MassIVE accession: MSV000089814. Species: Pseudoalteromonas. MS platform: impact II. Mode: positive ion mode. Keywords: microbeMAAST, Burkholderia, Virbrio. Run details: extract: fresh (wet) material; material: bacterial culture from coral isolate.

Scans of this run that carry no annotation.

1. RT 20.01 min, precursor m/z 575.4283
TALL [> 40 %] at m/z 575.427.
MEDIUM [10–40 %] at m/z 307.188.
SHORT [≤ 10 %] at m/z 308.192 / 321.206.

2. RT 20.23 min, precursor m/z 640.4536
TALL [> 40 %] at m/z 356.220 / 640.454.
MEDIUM [10–40 %] at m/z 357.223.

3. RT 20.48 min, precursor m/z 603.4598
TALL [> 40 %] at m/z 603.459.
MEDIUM [10–40 %] at m/z 323.219 / 335.220 / 337.236.
SHORT [≤ 10 %] at m/z 321.206.

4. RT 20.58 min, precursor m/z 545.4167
TALL [> 40 %] at m/z 545.417.
MEDIUM [10–40 %] at m/z 305.209.
SHORT [≤ 10 %] at m/z 291.193 / 306.213.

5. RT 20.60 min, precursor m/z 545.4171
TALL [> 40 %] at m/z 545.416.
MEDIUM [10–40 %] at m/z 305.209.
SHORT [≤ 10 %] at m/z 291.192 / 306.212.

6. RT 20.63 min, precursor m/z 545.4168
TALL [> 40 %] at m/z 545.417.
MEDIUM [10–40 %] at m/z 305.209.
SHORT [≤ 10 %] at m/z 210.185.

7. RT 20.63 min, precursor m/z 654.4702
TALL [> 40 %] at m/z 356.219 / 654.468.
MEDIUM [10–40 %] at m/z 357.222.

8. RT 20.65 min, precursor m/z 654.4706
TALL [> 40 %] at m/z 356.219 / 654.469.
MEDIUM [10–40 %] at m/z 357.223.

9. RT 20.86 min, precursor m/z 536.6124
TALL [> 40 %] at m/z 536.613.
MEDIUM [10–40 %] at m/z 534.422.
SHORT [≤ 10 %] at m/z 284.332.

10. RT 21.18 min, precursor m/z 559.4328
TALL [> 40 %] at m/z 559.432.
MEDIUM [10–40 %] at m/z 291.194 / 305.209.
SHORT [≤ 10 %] at m/z 306.212.

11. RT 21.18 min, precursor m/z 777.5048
TALL [> 40 %] at m/z 777.504.
SHORT [≤ 10 %] at m/z 81.070 / 173.094.

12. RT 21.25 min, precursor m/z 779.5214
TALL [> 40 %] at m/z 779.521.
MEDIUM [10–40 %] at m/z 197.081 / 777.504.
SHORT [≤ 10 %] at m/z 173.095.

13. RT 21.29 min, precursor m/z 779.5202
TALL [> 40 %] at m/z 779.519.
SHORT [≤ 10 %] at m/z 197.082 / 777.505.

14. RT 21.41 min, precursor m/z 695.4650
TALL [> 40 %] at m/z 695.463.
SHORT [≤ 10 %] at m/z 173.096 / 257.077 / 272.103.

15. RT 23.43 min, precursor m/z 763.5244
TALL [> 40 %] at m/z 101.071 / 763.525.
SHORT [≤ 10 %] at m/z 102.074 / 173.093 / 197.080 / 257.079 / 272.102.

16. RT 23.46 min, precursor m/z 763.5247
TALL [> 40 %] at m/z 101.071 / 763.524.
SHORT [≤ 10 %] at m/z 102.073 / 115.087 / 173.095 / 197.081 / 257.078 / 272.103 / 340.163.

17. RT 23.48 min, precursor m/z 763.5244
TALL [> 40 %] at m/z 763.526.
MEDIUM [10–40 %] at m/z 101.071.
SHORT [≤ 10 %] at m/z 81.070 / 173.095 / 257.079 / 272.102 / 340.165.

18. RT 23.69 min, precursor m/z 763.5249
TALL [> 40 %] at m/z 763.526.
SHORT [≤ 10 %] at m/z 173.094 / 257.078 / 272.102.

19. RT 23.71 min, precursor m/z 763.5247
TALL [> 40 %] at m/z 763.525.
SHORT [≤ 10 %] at m/z 173.094 / 257.078 / 272.105.

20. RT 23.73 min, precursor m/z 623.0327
TALL [> 40 %] at m/z 331.953 / 393.971 / 477.989 / 540.007 / 623.030.
MEDIUM [10–40 %] at m/z 351.960 / 413.977 / 455.986 / 475.993 / 558.014.

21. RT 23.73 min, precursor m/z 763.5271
TALL [> 40 %] at m/z 763.524.
SHORT [≤ 10 %] at m/z 115.086 / 173.093 / 257.078 / 272.101.

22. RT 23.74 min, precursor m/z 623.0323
TALL [> 40 %] at m/z 477.986 / 540.004 / 623.028.
MEDIUM [10–40 %] at m/z 331.951 / 351.959 / 393.968 / 413.973 / 415.973 / 455.984 / 475.993.

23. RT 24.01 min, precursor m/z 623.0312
TALL [> 40 %] at m/z 477.986 / 540.006 / 623.031.
MEDIUM [10–40 %] at m/z 331.953 / 393.971 / 413.976 / 415.972 / 455.987 / 475.994 / 558.017.

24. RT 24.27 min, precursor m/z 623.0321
TALL [> 40 %] at m/z 477.990 / 540.007 / 623.032.
MEDIUM [10–40 %] at m/z 331.952 / 351.960 / 393.970 / 413.978 / 455.988 / 475.995 / 558.016.

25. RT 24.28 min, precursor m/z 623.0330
TALL [> 40 %] at m/z 393.971 / 475.995 / 477.990 / 540.007 / 623.033.
MEDIUM [10–40 %] at m/z 331.954 / 413.977 / 415.973 / 455.988 / 558.018.

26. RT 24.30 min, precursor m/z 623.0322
TALL [> 40 %] at m/z 393.971 / 540.006 / 623.031.
MEDIUM [10–40 %] at m/z 289.943 / 331.954 / 413.977 / 455.989 / 475.994 / 477.988 / 558.016.

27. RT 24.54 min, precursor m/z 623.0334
TALL [> 40 %] at m/z 393.971 / 540.007 / 623.033.
MEDIUM [10–40 %] at m/z 331.953 / 351.961 / 413.978 / 455.987 / 475.993 / 477.989 / 558.019.

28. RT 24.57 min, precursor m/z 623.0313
TALL [> 40 %] at m/z 393.971 / 540.007 / 623.032.
MEDIUM [10–40 %] at m/z 331.953 / 413.977 / 415.973 / 455.987 / 475.995 / 477.989 / 558.016.

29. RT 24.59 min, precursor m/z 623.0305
TALL [> 40 %] at m/z 477.988 / 540.005 / 623.031.
MEDIUM [10–40 %] at m/z 331.953 / 393.972 / 413.977 / 415.973 / 455.987 / 475.994 / 558.017.

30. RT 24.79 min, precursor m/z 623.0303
TALL [> 40 %] at m/z 393.970 / 477.989 / 540.005 / 623.032.
MEDIUM [10–40 %] at m/z 331.954 / 413.977 / 415.973 / 455.990 / 475.995 / 558.017.

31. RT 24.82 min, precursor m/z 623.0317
TALL [> 40 %] at m/z 393.970 / 477.991 / 540.007 / 623.033.
MEDIUM [10–40 %] at m/z 289.942 / 331.954 / 413.975 / 415.974 / 455.987 / 475.996.

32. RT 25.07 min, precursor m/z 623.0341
TALL [> 40 %] at m/z 393.971 / 540.006 / 623.031.
MEDIUM [10–40 %] at m/z 331.955 / 351.959 / 413.976 / 455.986 / 475.996 / 477.989 / 558.019.

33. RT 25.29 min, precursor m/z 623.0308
TALL [> 40 %] at m/z 393.971 / 475.991 / 477.992 / 540.007 / 623.031.
MEDIUM [10–40 %] at m/z 331.954 / 413.976 / 415.970 / 455.987 / 558.018.

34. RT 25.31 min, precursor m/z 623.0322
TALL [> 40 %] at m/z 477.991 / 540.006 / 623.030.
MEDIUM [10–40 %] at m/z 331.956 / 393.971 / 413.979 / 415.973 / 455.988 / 475.993 / 558.017.

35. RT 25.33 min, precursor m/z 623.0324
TALL [> 40 %] at m/z 393.971 / 477.992 / 540.006 / 623.034.
MEDIUM [10–40 %] at m/z 331.955 / 351.964 / 413.976 / 455.988 / 475.995 / 558.017.

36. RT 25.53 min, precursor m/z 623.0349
TALL [> 40 %] at m/z 540.009 / 623.031.
MEDIUM [10–40 %] at m/z 331.953 / 393.973 / 413.979 / 415.971 / 455.988 / 475.997 / 477.990 / 558.016.

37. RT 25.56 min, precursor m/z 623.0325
TALL [> 40 %] at m/z 540.006 / 623.032.
MEDIUM [10–40 %] at m/z 331.956 / 393.969 / 413.979 / 415.973 / 455.987 / 475.993 / 477.989 / 558.016.

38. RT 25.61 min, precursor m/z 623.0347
TALL [> 40 %] at m/z 477.990 / 540.008 / 623.032.
MEDIUM [10–40 %] at m/z 331.954 / 351.959 / 393.972 / 413.976 / 455.986 / 475.994 / 558.015.

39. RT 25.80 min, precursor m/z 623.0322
TALL [> 40 %] at m/z 477.992 / 540.006 / 623.031.
MEDIUM [10–40 %] at m/z 331.954 / 393.970 / 413.977 / 415.974 / 455.988 / 475.997 / 558.019.

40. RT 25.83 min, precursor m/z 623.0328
TALL [> 40 %] at m/z 393.973 / 540.006 / 623.033.
MEDIUM [10–40 %] at m/z 331.954 / 413.977 / 415.972 / 455.987 / 475.995 / 477.991 / 558.019.

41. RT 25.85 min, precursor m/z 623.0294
TALL [> 40 %] at m/z 477.991 / 540.007 / 623.031.
MEDIUM [10–40 %] at m/z 125.991 / 331.954 / 393.970 / 413.976 / 558.019.
